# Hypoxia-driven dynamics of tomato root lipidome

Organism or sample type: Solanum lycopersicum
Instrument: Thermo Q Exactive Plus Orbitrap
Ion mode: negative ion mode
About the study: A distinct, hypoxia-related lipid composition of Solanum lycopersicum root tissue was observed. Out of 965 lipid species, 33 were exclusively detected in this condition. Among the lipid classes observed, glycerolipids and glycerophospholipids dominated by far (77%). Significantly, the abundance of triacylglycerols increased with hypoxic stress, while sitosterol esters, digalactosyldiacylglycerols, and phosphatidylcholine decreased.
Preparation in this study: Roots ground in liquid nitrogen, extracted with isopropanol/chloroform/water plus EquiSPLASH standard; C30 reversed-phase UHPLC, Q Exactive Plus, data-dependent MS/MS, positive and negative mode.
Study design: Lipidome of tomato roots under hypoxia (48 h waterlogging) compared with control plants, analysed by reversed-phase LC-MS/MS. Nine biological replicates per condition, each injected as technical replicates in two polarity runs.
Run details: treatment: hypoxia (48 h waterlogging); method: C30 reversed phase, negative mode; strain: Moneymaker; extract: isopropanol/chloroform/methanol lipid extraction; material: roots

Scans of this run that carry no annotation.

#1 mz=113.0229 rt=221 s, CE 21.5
strong (>30%): 68.9942

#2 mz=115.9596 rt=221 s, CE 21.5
strong (>30%): 99.9243
medium (5-30%): 115.9606

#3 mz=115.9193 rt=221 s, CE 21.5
strong (>30%): 115.9193
medium (5-30%): 99.9242
weak (<5%): 70.9101

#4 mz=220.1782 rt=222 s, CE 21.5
strong (>30%): 220.1782
weak (<5%): 159.8930 160.8917 170.1162 187.8883 188.8872 198.7724

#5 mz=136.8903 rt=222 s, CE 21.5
strong (>30%): 136.8903
medium (5-30%): 93.0331 93.0442
weak (<5%): 53.0083

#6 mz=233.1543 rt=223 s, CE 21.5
strong (>30%): 233.1542
weak (<5%): 83.0485 99.0072 115.9397 144.9492 188.9436 218.9944

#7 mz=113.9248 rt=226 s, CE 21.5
strong (>30%): 113.9248
medium (5-30%): 68.9942 69.9976 97.9296
weak (<5%): 72.0481

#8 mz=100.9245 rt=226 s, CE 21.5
strong (>30%): 100.9244
weak (<5%): 59.0701

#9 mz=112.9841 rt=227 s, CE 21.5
strong (>30%): 68.9942
medium (5-30%): 112.9842

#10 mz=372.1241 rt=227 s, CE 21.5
strong (>30%): 70.0124 99.9243 115.9191 144.9219 327.1274
medium (5-30%): 70.0082 100.9318 190.2103 200.8582 212.9096 213.9156 268.2225

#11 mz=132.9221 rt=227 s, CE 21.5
strong (>30%): 115.9193
medium (5-30%): 100.9320 132.9221
weak (<5%): 116.9195

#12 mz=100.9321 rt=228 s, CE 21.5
strong (>30%): 100.9320
weak (<5%): 53.0356 68.0542
